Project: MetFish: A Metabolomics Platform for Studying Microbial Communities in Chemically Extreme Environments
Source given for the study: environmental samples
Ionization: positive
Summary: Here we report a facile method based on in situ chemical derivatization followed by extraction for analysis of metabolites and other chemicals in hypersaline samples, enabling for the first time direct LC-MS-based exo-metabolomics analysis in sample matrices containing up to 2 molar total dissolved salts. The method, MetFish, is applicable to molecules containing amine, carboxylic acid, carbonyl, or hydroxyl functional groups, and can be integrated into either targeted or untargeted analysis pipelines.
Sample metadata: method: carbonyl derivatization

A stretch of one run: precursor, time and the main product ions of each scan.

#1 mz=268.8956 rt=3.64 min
+++, above 50% of base peak: 78.9976; 251.0610
++, 15-50%: 96.9636; 114.9740; 132.9399
+, below 15%: 60.9871; 106.9923; 124.9582; 125.0026; 142.9687; 186.0913; 250.0535; 252.0642

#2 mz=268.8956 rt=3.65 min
+++, above 50% of base peak: 78.9976; 251.0609
++, 15-50%: 96.9636; 114.9740; 132.9399
+, below 15%: 60.9872; 106.9923; 114.9296; 124.9582; 142.9684; 186.0914; 250.0529; 252.0638

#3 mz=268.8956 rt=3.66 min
+++, above 50% of base peak: 78.9976; 251.0610
++, 15-50%: 96.9636; 114.9740; 132.9399; 252.0642
+, below 15%: 60.9872; 106.9923; 124.9583; 125.0025; 142.9687; 186.0911; 250.0534; 253.0397

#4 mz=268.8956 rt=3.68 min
+++, above 50% of base peak: 78.9976; 251.0609
++, 15-50%: 96.9636; 114.9740; 132.9399; 252.0642
+, below 15%: 60.9871; 106.9923; 114.9293; 124.9582; 142.9684; 186.0910; 250.0535; 253.0407

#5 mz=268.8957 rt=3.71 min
+++, above 50% of base peak: 78.9976; 251.0609
++, 15-50%: 96.9636; 114.9740; 132.9399; 252.0643
+, below 15%: 60.9871; 106.9922; 124.9586; 142.9689; 186.0916; 250.0533

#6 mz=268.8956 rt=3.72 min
+++, above 50% of base peak: 78.9976; 251.0609
++, 15-50%: 96.9636; 114.9739; 132.9399
+, below 15%: 60.9871; 106.9923; 124.9582; 142.9688; 186.0910; 250.0533; 252.0642

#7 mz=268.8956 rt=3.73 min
+++, above 50% of base peak: 78.9976; 251.0609
++, 15-50%: 96.9636; 114.9739; 132.9399; 252.0641
+, below 15%: 60.9872; 106.9922; 114.9295; 124.9582; 142.9682; 186.0914; 250.0530

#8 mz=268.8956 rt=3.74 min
+++, above 50% of base peak: 78.9976; 251.0609
++, 15-50%: 96.9636; 114.9740; 132.9399; 252.0640
+, below 15%: 60.9871; 106.9923; 124.9581; 142.9689; 186.0913; 204.0574; 250.0531

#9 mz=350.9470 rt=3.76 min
+++, above 50% of base peak: 189.0434; 207.0540; 225.0200
+, below 15%: 145.0170; 163.0276; 190.0466; 208.0574; 226.0230; 243.0307

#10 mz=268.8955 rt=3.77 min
+++, above 50% of base peak: 78.9976; 251.0609
++, 15-50%: 96.9636; 114.9740; 132.9399; 252.0640
+, below 15%: 60.9871; 106.9923; 124.9586; 142.9685; 186.0915; 250.0528

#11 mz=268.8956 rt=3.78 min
+++, above 50% of base peak: 78.9976; 251.0609
++, 15-50%: 96.9636; 114.9740; 132.9399; 252.0644
+, below 15%: 60.9871; 106.9922; 124.9581; 142.9688; 186.0915; 250.0534

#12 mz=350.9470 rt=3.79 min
+++, above 50% of base peak: 189.0434; 207.0540; 225.0200
+, below 15%: 145.0172; 163.0276; 243.0306

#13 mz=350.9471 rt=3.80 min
+++, above 50% of base peak: 189.0434; 207.0540; 225.0201
+, below 15%: 145.0172; 163.0276; 226.0237; 243.0310

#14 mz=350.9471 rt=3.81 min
+++, above 50% of base peak: 189.0434; 207.0539; 225.0200
+, below 15%: 100.9912; 145.0172; 163.0275; 208.0582; 226.0229; 243.0302

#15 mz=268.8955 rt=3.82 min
+++, above 50% of base peak: 78.9976; 251.0609
++, 15-50%: 96.9636; 114.9740; 132.9399; 252.0640
+, below 15%: 60.9872; 106.9922; 142.9687; 186.0914; 250.0529

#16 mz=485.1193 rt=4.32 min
+++, above 50% of base peak: 251.0609; 404.1561
++, 15-50%: 146.0964; 160.1119; 170.0964; 174.0912; 211.1230; 325.0922; 341.0870; 342.0939; 359.0972; 360.1053; 374.0840; 376.0990; 389.1330; 391.1104; 403.1027; 405.1261; 418.1331; 419.1399; 420.1504; 485.1201
+, below 15%: 171.1042; 172.1124; 234.0578; 294.1273; 295.1360; 331.0655; 358.0896; 361.1129; 375.0904; 375.1184; 377.1049; 386.1451; 388.0981; 403.1493

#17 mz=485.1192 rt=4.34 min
+++, above 50% of base peak: 251.0608; 404.1561
++, 15-50%: 160.1120; 170.0964; 174.0914; 211.1232; 325.0924; 341.0866; 342.0948; 359.0983; 360.1055; 376.0989; 389.1337; 391.1128; 403.1042; 405.1240; 418.1341; 419.1417; 420.1500; 485.1219
+, below 15%: 146.0966; 171.1042; 234.0584; 240.0316; 295.1345; 331.0660; 358.0908; 361.1112; 374.0821; 375.0908; 375.1167; 377.1026; 385.1355; 388.1021; 403.1497; 405.1628

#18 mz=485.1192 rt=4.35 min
+++, above 50% of base peak: 170.0962; 251.0610; 404.1560
++, 15-50%: 146.0962; 160.1118; 174.0913; 211.1230; 234.0581; 295.1347; 325.0917; 341.0862; 342.0932; 359.0974; 360.1055; 375.0909; 376.0988; 389.1337; 403.1009; 405.1183; 418.1339; 419.1422; 420.1502; 485.1204
+, below 15%: 171.1031; 347.0592; 356.1085; 358.0883; 361.1113; 374.0802; 375.1144; 377.1055; 385.1351; 386.1437; 388.0996; 391.1132; 403.1473

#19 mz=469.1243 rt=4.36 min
+++, above 50% of base peak: 338.1776
++, 15-50%: 342.0941; 343.1016; 371.1207; 372.1307; 387.1525; 404.1552
+, below 15%: 202.0320; 265.1004; 294.1264; 295.1339; 308.1414; 309.1492; 323.1535; 325.0912; 326.0975; 327.0705; 337.1689; 339.1801; 340.0777; 353.1671; 357.1111; 359.0997; 359.1571; 360.1054; 370.1494; 375.1168; 386.1436; 389.1309; 391.0685; 402.1395; 403.1442; 406.0570; 407.0610; 433.1019; 469.1255

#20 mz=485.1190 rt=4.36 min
+++, above 50% of base peak: 170.0962; 251.0608; 404.1560
++, 15-50%: 146.0963; 160.1121; 174.0907; 211.1231; 234.0583; 295.1353; 325.0920; 341.0871; 342.0940; 359.0969; 360.1047; 374.0812; 375.0898; 376.0979; 388.0981; 389.1342; 391.1105; 403.1028; 405.1182; 418.1339; 419.1408; 420.1494; 485.1201
+, below 15%: 171.1037; 331.0661; 347.0612; 358.0882; 361.1118; 371.1198; 375.1190; 377.1071; 403.1487; 421.1556

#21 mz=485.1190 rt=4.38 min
+++, above 50% of base peak: 170.0961; 251.0608; 404.1558
++, 15-50%: 160.1118; 174.0915; 211.1233; 234.0583; 325.0923; 341.0865; 342.0937; 359.0973; 360.1061; 376.0987; 389.1333; 391.1115; 403.1022; 405.1197; 418.1356; 419.1411; 420.1487; 485.1204
+, below 15%: 146.0962; 171.1036; 172.1113; 295.1349; 347.0612; 358.0887; 361.1131; 371.1213; 374.0840; 375.0898; 375.1192; 377.1037; 386.1447; 388.0999; 403.1498

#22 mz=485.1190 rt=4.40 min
+++, above 50% of base peak: 170.0963; 251.0608; 404.1557
++, 15-50%: 160.1120; 171.1039; 174.0914; 234.0588; 325.0911; 341.0864; 342.0948; 359.0971; 360.1053; 374.0820; 376.0994; 389.1329; 403.1033; 405.1169; 418.1341; 419.1427; 420.1503; 485.1214
+, below 15%: 146.0962; 172.1114; 211.1236; 295.1358; 331.0654; 361.1116; 370.1117; 371.1201; 375.0896; 375.1172; 377.1050; 386.1436; 388.0971; 391.1115; 403.1491

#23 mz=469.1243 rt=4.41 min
+++, above 50% of base peak: 338.1775
++, 15-50%: 323.1542; 342.0942; 343.1017; 371.1203; 372.1313
+, below 15%: 202.0324; 265.1009; 294.1279; 295.1346; 307.1347; 308.1416; 309.1526; 324.1593; 325.0913; 326.0970; 327.0699; 328.0781; 339.1818; 340.0793; 356.1016; 359.0976; 359.1565; 360.1051; 361.1114; 370.1489; 375.1164; 386.1439; 387.1537; 389.1320; 391.0684; 402.1389; 403.1475; 404.1556; 406.0565; 407.0630

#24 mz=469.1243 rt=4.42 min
+++, above 50% of base peak: 338.1774
++, 15-50%: 323.1540; 342.0944; 343.1019; 371.1201; 372.1318
+, below 15%: 172.1122; 202.0319; 265.1018; 294.1270; 295.1357; 307.1351; 308.1425; 309.1512; 324.1593; 325.0911; 326.0986; 327.0704; 331.0654; 337.1700; 339.1816; 357.1114; 358.0897; 359.0973; 359.1580; 360.1042; 370.1565; 375.1158; 386.1435; 387.1537; 389.1313; 402.1408; 403.1458; 404.1546; 406.0550; 407.0620

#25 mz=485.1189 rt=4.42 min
+++, above 50% of base peak: 170.0964; 251.0608; 404.1560
++, 15-50%: 146.0962; 160.1119; 174.0916; 211.1229; 234.0579; 295.1354; 325.0920; 341.0862; 342.0938; 359.0962; 360.1051; 361.1125; 374.0815; 375.0906; 376.0987; 389.1341; 391.1102; 403.1094; 403.1482; 405.1201; 418.1340; 419.1413; 420.1502; 485.1202
+, below 15%: 171.1043; 250.0532; 347.0603; 356.1080; 358.0898; 371.1201; 377.1040; 386.1452; 388.1001

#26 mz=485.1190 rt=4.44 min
+++, above 50% of base peak: 170.0963; 251.0610; 404.1558
++, 15-50%: 160.1121; 174.0907; 211.1221; 234.0586; 325.0912; 341.0865; 342.0937; 359.0968; 360.1053; 374.0807; 375.0910; 376.0985; 389.1357; 391.1120; 405.1208; 418.1341; 419.1436; 420.1501; 485.1203
+, below 15%: 146.0961; 171.1035; 172.1117; 295.1345; 331.0648; 356.1087; 358.0894; 361.1117; 371.1201; 377.1050; 386.1429; 403.1093; 403.1484; 407.0635

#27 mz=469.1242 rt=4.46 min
+++, above 50% of base peak: 338.1774
++, 15-50%: 342.0943; 343.1013; 371.1203; 372.1299; 387.1528; 404.1555
+, below 15%: 202.0322; 265.1002; 295.1367; 309.1511; 323.1549; 325.0909; 326.0978; 327.0695; 337.1693; 339.1813; 340.0775; 359.0982; 359.1557; 360.1041; 370.1477; 375.1154; 386.1451; 389.1322; 391.0685; 402.1399; 403.1447; 405.1573; 406.0556; 407.0614; 469.1245

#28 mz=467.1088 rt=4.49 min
+++, above 50% of base peak: 338.1777
++, 15-50%: 323.1541; 339.1819; 343.1007; 371.1216
+, below 15%: 160.1120; 172.1119; 265.1014; 294.1262; 295.1365; 307.1349; 308.1427; 309.1515; 325.0925; 326.0976; 327.0708; 337.1685; 340.0792; 342.0943; 357.1111; 359.0970; 359.1557; 360.1028; 361.1095; 370.1628; 372.1302; 375.1152; 386.1432; 387.1555; 389.1327; 391.0697; 402.1393; 403.1472; 404.1561; 406.0541

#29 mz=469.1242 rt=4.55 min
+++, above 50% of base peak: 338.1775
++, 15-50%: 343.1016; 372.1298; 387.1524
+, below 15%: 172.1120; 202.0321; 265.1006; 294.1267; 295.1348; 308.1418; 309.1523; 323.1543; 325.0917; 326.0984; 337.1682; 339.1823; 340.0779; 342.0942; 357.1109; 359.0967; 359.1575; 360.1036; 370.1496; 371.1199; 375.1155; 386.1458; 389.1302; 391.0684; 402.1402; 403.1462; 404.1550; 406.0556; 469.1253

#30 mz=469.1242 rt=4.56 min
+++, above 50% of base peak: 338.1775
++, 15-50%: 343.1018; 372.1295; 387.1523
+, below 15%: 202.0318; 265.1004; 295.1334; 307.1347; 309.1494; 323.1537; 325.0903; 326.0976; 337.1684; 339.1809; 340.0772; 342.0948; 359.0961; 359.1571; 360.1051; 361.1104; 370.1477; 371.1197; 375.1153; 386.1430; 389.1304; 391.0693; 402.1394; 403.1436; 404.1559; 405.1584; 406.0564; 407.0593; 469.1255

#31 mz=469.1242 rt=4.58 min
+++, above 50% of base peak: 338.1775
++, 15-50%: 342.0946; 343.1018; 371.1201; 372.1293; 387.1523; 404.1544
+, below 15%: 202.0320; 265.1003; 294.1258; 295.1347; 307.1336; 308.1434; 309.1510; 323.1536; 325.0912; 326.0976; 327.0705; 337.1691; 339.1806; 340.0784; 357.1096; 359.0996; 359.1565; 360.1059; 370.1509; 375.1169; 386.1454; 389.1304; 391.0685; 402.1398; 403.1452; 406.0562; 469.1256

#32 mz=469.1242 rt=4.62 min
+++, above 50% of base peak: 338.1775
++, 15-50%: 343.1010; 372.1297; 387.1527
+, below 15%: 202.0324; 265.1005; 295.1357; 308.1417; 309.1508; 323.1542; 324.1579; 325.0910; 326.0981; 339.1806; 340.0786; 342.0940; 344.1076; 357.1124; 359.0979; 359.1580; 360.1047; 370.1494; 371.1204; 375.1156; 386.1440; 389.1294; 402.1402; 403.1442; 404.1540; 406.0566; 407.0622; 469.1248

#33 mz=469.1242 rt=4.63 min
+++, above 50% of base peak: 338.1775
++, 15-50%: 343.1019; 372.1305; 387.1527
+, below 15%: 202.0320; 265.1001; 295.1349; 309.1512; 323.1542; 325.0907; 326.0979; 327.0697; 339.1809; 340.0787; 342.0942; 344.1076; 357.1125; 359.0972; 359.1567; 360.1060; 370.1500; 371.1202; 375.1135; 386.1438; 389.1317; 402.1396; 403.1451; 404.1548; 406.0551; 469.1240

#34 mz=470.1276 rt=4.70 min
+++, above 50% of base peak: 236.0738
++, 15-50%: 338.1774
+, below 15%: 171.1040; 221.0504; 323.1544; 325.0915; 339.1807; 342.0939; 343.1006; 370.1484; 371.1208; 372.1288; 387.1523; 402.1399; 403.1437; 404.1543

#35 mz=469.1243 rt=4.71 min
+++, above 50% of base peak: 338.1775
++, 15-50%: 343.1015; 372.1308; 387.1530
+, below 15%: 202.0318; 265.1003; 295.1356; 309.1505; 323.1547; 325.0914; 326.0976; 327.0693; 339.1812; 340.0792; 342.0942; 359.0977; 359.1574; 360.1040; 370.1498; 371.1197; 375.1185; 386.1453; 389.1309; 391.0677; 402.1388; 403.1470; 404.1552; 406.0571; 407.0619; 469.1242

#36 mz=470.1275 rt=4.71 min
+++, above 50% of base peak: 236.0738
++, 15-50%: 338.1774; 339.1807
+, below 15%: 323.1541; 325.0913; 342.0942; 343.1010; 370.1492; 371.1176; 372.1285; 387.1523; 402.1395; 403.1443; 404.1541; 406.0557

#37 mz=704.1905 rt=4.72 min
+++, above 50% of base peak: 236.0738; 338.1776
++, 15-50%: 186.0919; 218.0636; 235.0660; 370.1485; 387.1530
+, below 15%: 171.1041; 174.0134; 221.0501; 295.1355; 323.1529; 325.0916; 326.0977; 337.1696; 339.1833; 342.0937; 343.1000; 371.1210; 372.1300; 402.1412; 404.1558

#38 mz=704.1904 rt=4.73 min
+++, above 50% of base peak: 236.0738; 338.1774
++, 15-50%: 218.0632; 387.1525
+, below 15%: 171.1040; 174.0134; 186.0912; 221.0492; 235.0659; 237.0772; 309.1492; 323.1549; 325.0914; 326.0981; 337.1683; 339.1808; 342.0927; 343.1019; 359.1568; 370.1486; 371.1170; 372.1278; 402.1383; 403.1451; 404.1531; 406.0564

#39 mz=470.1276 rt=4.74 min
+++, above 50% of base peak: 236.0738
++, 15-50%: 338.1775
+, below 15%: 171.1042; 221.0502; 323.1545; 325.0908; 339.1808; 342.0944; 343.1006; 371.1173; 372.1290; 387.1527; 402.1397; 404.1550

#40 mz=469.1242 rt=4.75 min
+++, above 50% of base peak: 338.1774
++, 15-50%: 343.1012; 372.1305; 387.1533
+, below 15%: 202.0328; 265.1009; 294.1277; 295.1350; 308.1421; 309.1492; 323.1552; 325.0916; 326.0977; 327.0697; 339.1813; 340.0780; 342.0944; 359.0976; 359.1590; 360.1056; 361.1093; 369.1394; 370.1495; 371.1197; 375.1161; 386.1440; 389.1320; 391.0685; 402.1395; 403.1443; 404.1550; 406.0555; 469.1259
